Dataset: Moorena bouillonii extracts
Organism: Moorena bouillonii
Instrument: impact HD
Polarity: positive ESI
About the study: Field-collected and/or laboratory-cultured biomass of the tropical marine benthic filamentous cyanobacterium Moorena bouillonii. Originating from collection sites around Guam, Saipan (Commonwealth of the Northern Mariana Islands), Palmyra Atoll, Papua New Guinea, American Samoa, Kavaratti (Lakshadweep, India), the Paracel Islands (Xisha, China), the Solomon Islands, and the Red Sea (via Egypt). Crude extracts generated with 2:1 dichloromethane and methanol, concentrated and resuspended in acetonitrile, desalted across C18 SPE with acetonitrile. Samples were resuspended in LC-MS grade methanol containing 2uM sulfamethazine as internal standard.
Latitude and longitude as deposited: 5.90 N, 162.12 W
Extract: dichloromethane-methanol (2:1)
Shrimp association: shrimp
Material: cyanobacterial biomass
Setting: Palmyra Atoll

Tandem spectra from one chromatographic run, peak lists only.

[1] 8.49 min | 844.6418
BEGIN PEAKS
	210.1318 4.1
	262.1292 14.3
	362.1828 8.8
	363.1991 1.9
	474.2884 2.1
	489.2923 4.2
	490.2977 3.4
	490.3832 2.4
	562.4095 1.8
	590.4352 6.2
	591.4362 3.0
	616.3970 5.0
	617.3941 3.2
	717.5308 2.0
	844.6398 100.0
END PEAKS

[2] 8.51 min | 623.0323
BEGIN PEAKS
	225.0576 6.4
	269.9228 5.2
	287.9356 4.5
	289.9309 6.5
	311.9344 3.8
	329.9492 3.8
	331.9447 12.6
	351.9505 8.0
	353.9444 6.3
	373.9509 4.7
	391.9664 3.7
	393.9651 21.6
	411.9669 3.7
	413.9693 13.6
	415.9676 11.6
	455.9838 20.8
	457.9800 6.0
	475.9875 17.5
	477.9861 34.9
	478.9863 4.5
	540.0041 90.4
	541.0074 9.3
	558.0174 29.2
	620.3887 6.4
	621.3884 4.2
	623.0311 100.0
END PEAKS

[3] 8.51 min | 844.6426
BEGIN PEAKS
	210.1318 5.9
	262.1275 11.0
	362.1892 7.1
	489.2912 3.3
	490.2945 1.5
	490.3714 3.1
	590.4372 4.2
	591.4384 1.6
	616.3905 3.5
	617.4004 1.5
	690.5091 1.7
	717.5401 3.4
	718.5408 2.2
	844.6412 100.0
END PEAKS

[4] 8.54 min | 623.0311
BEGIN PEAKS
	269.9230 4.7
	287.9359 4.4
	289.9317 4.8
	329.9542 3.8
	331.9458 11.4
	333.9407 5.8
	351.9549 6.1
	353.9472 6.2
	393.9638 22.1
	395.9618 4.3
	411.9735 3.7
	413.9710 13.0
	415.9659 17.8
	455.9832 19.3
	457.9773 7.7
	475.9894 20.2
	477.9842 30.4
	540.0043 81.2
	541.0039 5.9
	558.0162 30.9
	620.3947 7.4
	621.3906 4.2
	623.0322 100.0
END PEAKS

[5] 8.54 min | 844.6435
BEGIN PEAKS
	210.1332 5.1
	262.1283 14.2
	263.1306 1.8
	362.1889 3.6
	435.3075 1.7
	489.2904 5.0
	490.3799 1.7
	562.4164 1.8
	590.4402 2.8
	616.3922 4.4
	617.3959 2.4
	689.5040 2.6
	690.5203 1.7
	717.5374 3.3
	844.6426 100.0
END PEAKS

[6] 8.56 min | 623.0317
BEGIN PEAKS
	125.9667 4.0
	225.0559 6.7
	267.9272 4.3
	269.9230 4.9
	274.9215 4.0
	287.9370 6.5
	289.9293 6.1
	291.9285 4.2
	309.9449 4.4
	331.9456 10.5
	349.9542 3.7
	351.9517 6.9
	353.9460 6.7
	373.9615 4.9
	393.9648 29.2
	395.9609 4.0
	411.9815 4.6
	413.9698 11.9
	415.9648 12.9
	416.9595 3.9
	455.9833 20.0
	457.9804 6.4
	475.9893 20.9
	477.9859 32.8
	478.9825 4.5
	540.0034 91.0
	541.0056 11.2
	558.0151 31.1
	620.3915 9.3
	623.0306 100.0
END PEAKS

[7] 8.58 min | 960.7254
BEGIN PEAKS
	362.1872 7.6
	616.3905 11.1
	617.3994 6.6
	958.7097 10.5
	960.7245 100.0
END PEAKS

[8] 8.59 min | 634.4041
BEGIN PEAKS
	100.0828 2.2
	124.9951 2.5
	156.1158 3.7
	210.1306 21.7
	211.1341 3.6
	225.0569 67.8
	226.0607 5.2
	232.1147 7.4
	250.1278 2.6
	312.1721 1.8
	352.1642 56.6
	353.1674 8.8
	479.2691 30.9
	480.2714 7.0
	481.2724 1.6
	634.4049 100.0
END PEAKS

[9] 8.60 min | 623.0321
BEGIN PEAKS
	269.9252 4.4
	331.9443 8.7
	353.9450 4.3
	393.9657 13.1
	395.9582 4.0
	413.9713 9.8
	415.9639 8.5
	455.9814 16.8
	475.9919 23.3
	477.9848 26.1
	540.0045 84.4
	541.0109 8.8
	558.0155 28.1
	620.3911 7.6
	623.0315 100.0
END PEAKS

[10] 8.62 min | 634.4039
BEGIN PEAKS
	100.0820 1.5
	124.9943 4.0
	156.1153 3.2
	157.0626 1.2
	185.0594 1.4
	210.1308 17.5
	211.1339 2.1
	225.0569 56.6
	226.0588 5.2
	232.1143 10.0
	250.1272 2.0
	312.1701 1.7
	334.1527 1.2
	352.1646 48.5
	353.1681 7.7
	354.1701 2.1
	365.1967 1.4
	377.2319 1.5
	479.2678 25.1
	480.2703 7.4
	481.2707 1.5
	634.4039 100.0
END PEAKS

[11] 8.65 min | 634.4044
BEGIN PEAKS
	100.0834 1.5
	124.9948 2.8
	156.1154 2.9
	210.1315 21.8
	211.1366 3.6
	225.0573 63.4
	226.0596 6.0
	232.1154 9.6
	233.1185 1.8
	250.1276 3.0
	295.2493 1.6
	312.1688 2.1
	334.1558 1.3
	352.1644 59.6
	353.1677 9.7
	365.1950 1.4
	377.2994 1.3
	479.2708 33.0
	480.2712 9.5
	634.4044 100.0
END PEAKS

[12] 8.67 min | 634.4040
BEGIN PEAKS
	100.0823 1.7
	124.9947 4.3
	156.1160 3.1
	210.1311 20.6
	211.1333 3.7
	225.0570 60.1
	226.0609 4.8
	232.1153 7.5
	250.1273 3.6
	312.1727 2.6
	334.1547 1.2
	352.1639 57.5
	353.1684 9.6
	354.1704 1.7
	365.1950 1.8
	377.2386 1.2
	479.2689 33.5
	480.2711 6.4
	632.3868 1.2
	634.4047 100.0
END PEAKS

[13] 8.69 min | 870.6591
BEGIN PEAKS
	226.9344 2.9
	232.1206 2.7
	262.1280 4.7
	362.1859 4.6
	533.2568 4.2
	592.2636 4.4
	593.2759 28.4
	594.2839 10.7
	616.3989 6.8
	616.4573 5.5
	634.3997 2.9
	870.6583 100.0
END PEAKS

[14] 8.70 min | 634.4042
BEGIN PEAKS
	124.9948 3.2
	156.1155 2.8
	210.1310 18.8
	211.1333 1.7
	225.0569 48.2
	226.0601 5.1
	232.1152 9.6
	233.1207 1.6
	250.1278 1.9
	312.1697 1.3
	352.1640 47.9
	353.1695 10.1
	355.2509 1.4
	365.1970 1.4
	479.2690 27.2
	480.2723 8.3
	481.2707 1.4
	532.3711 1.0
	634.4036 100.0
END PEAKS

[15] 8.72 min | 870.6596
BEGIN PEAKS
	210.1335 2.3
	262.1295 8.6
	263.1334 2.0
	362.1855 5.1
	489.2882 4.3
	533.2596 2.2
	592.2622 7.0
	593.2773 23.6
	594.2781 8.8
	616.3952 4.4
	617.3919 2.4
	618.4584 2.2
	743.5621 2.2
	870.6624 100.0
END PEAKS

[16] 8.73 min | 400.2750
BEGIN PEAKS
	364.3196 3.6
	398.2586 4.0
	400.2757 100.0
END PEAKS

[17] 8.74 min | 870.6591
BEGIN PEAKS
	262.1264 8.5
	352.1600 1.8
	362.1861 4.8
	479.2668 2.8
	489.2947 5.9
	490.2988 1.7
	533.2529 2.2
	592.2658 4.1
	593.2743 15.6
	594.2740 6.9
	616.3951 4.0
	616.4585 4.7
	617.3879 2.8
	617.4257 1.9
	632.3976 2.0
	743.5754 1.8
	870.6624 100.0
END PEAKS

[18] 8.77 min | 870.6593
BEGIN PEAKS
	262.1260 7.2
	263.1321 2.2
	362.1826 6.8
	479.2596 3.8
	489.2917 3.8
	490.2967 1.7
	516.3951 3.2
	533.2576 4.3
	588.4250 1.7
	592.2670 4.5
	593.2722 21.8
	594.2761 8.6
	595.2805 2.1
	616.3984 5.5
	616.4478 3.2
	617.3918 2.8
	617.4558 1.8
	715.5236 3.1
	743.5538 1.9
	745.5676 1.9
	870.6596 100.0
END PEAKS

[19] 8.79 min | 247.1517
BEGIN PEAKS
	107.0323 4.3
	124.0611 100.0
	125.0640 6.7
	148.0626 21.4
	149.0672 3.2
	165.0916 10.4
	189.0925 2.5
END PEAKS

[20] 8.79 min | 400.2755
BEGIN PEAKS
	90.9485 3.1
	398.2570 2.9
	400.2738 100.0
END PEAKS

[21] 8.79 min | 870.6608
BEGIN PEAKS
	210.1328 2.1
	225.0599 1.3
	262.1258 9.9
	352.1613 1.7
	362.1903 2.4
	479.2682 1.7
	489.2889 4.3
	516.3968 1.8
	592.2705 3.7
	593.2737 14.0
	594.2740 6.0
	595.3027 1.9
	616.3913 5.1
	616.4434 3.6
	617.4647 5.0
	632.3990 1.4
	634.4054 2.1
	743.5540 4.1
	870.6592 100.0
END PEAKS

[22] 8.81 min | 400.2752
BEGIN PEAKS
	90.9467 3.1
	179.0830 2.7
	364.3177 4.0
	400.2758 100.0
END PEAKS

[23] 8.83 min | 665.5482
BEGIN PEAKS
	237.0918 3.5
	283.2494 3.5
	362.1879 4.2
	387.2462 69.7
	388.2464 13.8
	471.4143 3.6
	495.2632 4.9
	616.3942 7.4
	617.3938 6.0
	662.4326 3.8
	663.3995 3.8
	663.5518 6.8
	665.5480 100.0
END PEAKS

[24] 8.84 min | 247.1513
BEGIN PEAKS
	83.0291 5.0
	107.0320 9.3
	124.0609 100.0
	125.0642 5.6
	148.0623 26.8
	165.0926 10.1
END PEAKS

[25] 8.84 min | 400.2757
BEGIN PEAKS
	399.2127 3.1
	399.2672 3.4
	399.3018 13.1
	400.2751 100.0
END PEAKS

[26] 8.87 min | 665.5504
BEGIN PEAKS
	90.9477 2.7
	196.9766 2.7
	257.1738 2.7
	288.1964 5.0
	387.2436 35.4
	388.2445 9.7
	616.3931 9.9
	662.4296 3.8
	663.4412 2.9
	665.5485 100.0
END PEAKS

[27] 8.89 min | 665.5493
BEGIN PEAKS
	123.0141 4.1
	283.2484 3.9
	288.1955 5.0
	307.1793 4.5
	387.2419 55.0
	388.2474 17.1
	389.2556 5.1
	495.2539 5.5
	553.4875 3.7
	616.3843 10.3
	617.3917 6.8
	662.4357 4.4
	663.3807 5.1
	663.4408 11.3
	663.5518 8.5
	665.5465 100.0
END PEAKS

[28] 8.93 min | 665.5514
BEGIN PEAKS
	262.1348 6.2
	362.1865 7.0
	372.2397 7.2
	387.2420 50.3
	388.2493 17.5
	408.2358 5.4
	489.2988 4.4
	495.2614 6.1
	552.4879 6.4
	616.3937 6.9
	617.3978 5.2
	662.4373 5.4
	663.4462 4.8
	663.5515 11.6
	665.5508 100.0
END PEAKS

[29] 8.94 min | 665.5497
BEGIN PEAKS
	262.1348 4.4
	311.2856 7.6
	387.2437 34.3
	388.2541 5.6
	616.3953 7.6
	663.4492 3.5
	663.5383 3.7
	665.5508 100.0
END PEAKS

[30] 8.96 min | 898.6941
BEGIN PEAKS
	262.1264 5.8
	475.2749 6.6
	602.3835 7.2
	603.3886 3.4
	771.5966 4.5
	898.6921 100.0
END PEAKS

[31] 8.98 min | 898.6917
BEGIN PEAKS
	262.1277 6.6
	362.1901 2.2
	475.2696 3.0
	602.3810 2.6
	603.3792 4.2
	898.6917 100.0
END PEAKS

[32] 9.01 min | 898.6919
BEGIN PEAKS
	196.1186 2.0
	262.1171 2.6
	362.1905 3.7
	475.2759 4.7
	490.2843 1.8
	602.3802 4.3
	603.3802 2.4
	658.5029 1.9
	898.6918 100.0
END PEAKS

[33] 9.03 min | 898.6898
BEGIN PEAKS
	210.1297 2.1
	223.0729 1.6
	248.1133 2.2
	262.1263 2.5
	362.1836 3.9
	475.2850 1.7
	602.3757 4.9
	603.3770 3.0
	658.4949 2.4
	771.5887 2.0
	772.5884 2.0
	773.6106 1.6
	898.6892 100.0
END PEAKS

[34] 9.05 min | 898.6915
BEGIN PEAKS
	210.1287 2.4
	248.1084 4.9
	262.1266 5.8
	362.1854 1.6
	475.2722 3.0
	476.2592 1.6
	489.3041 1.5
	602.3763 7.1
	603.3818 4.7
	658.5036 3.1
	771.6025 1.9
	898.6888 100.0
END PEAKS

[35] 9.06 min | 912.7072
BEGIN PEAKS
	179.0477 1.6
	262.1254 5.8
	362.1860 3.0
	489.2924 1.6
	503.3710 1.7
	616.3934 3.1
	658.5056 2.5
	785.5969 1.9
	910.6924 6.9
	912.7057 100.0
END PEAKS

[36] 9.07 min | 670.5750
BEGIN PEAKS
	196.9726 2.3
	271.1020 2.8
	283.2440 3.5
	295.1352 2.8
	351.1691 2.4
	374.2617 24.0
	375.2621 6.2
	389.2579 4.2
	668.5614 8.3
	670.5754 100.0
END PEAKS

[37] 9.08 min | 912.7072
BEGIN PEAKS
	210.1302 2.8
	262.1286 6.4
	362.1832 3.1
	363.1887 1.5
	479.2700 1.5
	489.2851 1.7
	490.2904 1.3
	558.4434 1.5
	616.3987 2.9
	617.3982 2.6
	658.5040 3.2
	785.6086 1.6
	910.6902 4.0
	912.7073 100.0
END PEAKS

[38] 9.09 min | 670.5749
BEGIN PEAKS
	158.9414 2.3
	180.0776 2.5
	191.0092 1.9
	195.0814 2.0
	283.2490 3.3
	311.2866 3.4
	372.2440 4.5
	374.2605 43.3
	375.2623 5.7
	438.1946 2.7
	668.5596 8.0
	668.6152 2.7
	670.5767 100.0
END PEAKS

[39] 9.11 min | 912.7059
BEGIN PEAKS
	210.1300 1.2
	262.1267 6.7
	263.1334 1.2
	352.1639 0.8
	362.1859 2.4
	479.2595 1.4
	489.2915 2.9
	490.2887 1.2
	492.3000 0.7
	558.4438 1.6
	616.3938 4.5
	617.3965 2.7
	658.4961 1.0
	659.5079 1.7
	785.6074 1.6
	786.6163 1.0
	910.6920 2.1
	912.7066 100.0
END PEAKS

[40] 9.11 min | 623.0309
BEGIN PEAKS
	331.9458 7.3
	351.9497 6.5
	393.9628 14.1
	395.9588 4.1
	413.9690 9.1
	415.9635 8.2
	455.9825 13.9
	457.9821 6.4
	475.9896 16.2
	477.9856 32.2
	540.0039 72.0
	541.0062 7.5
	558.0157 26.1
	620.3856 4.4
	623.0312 100.0
END PEAKS
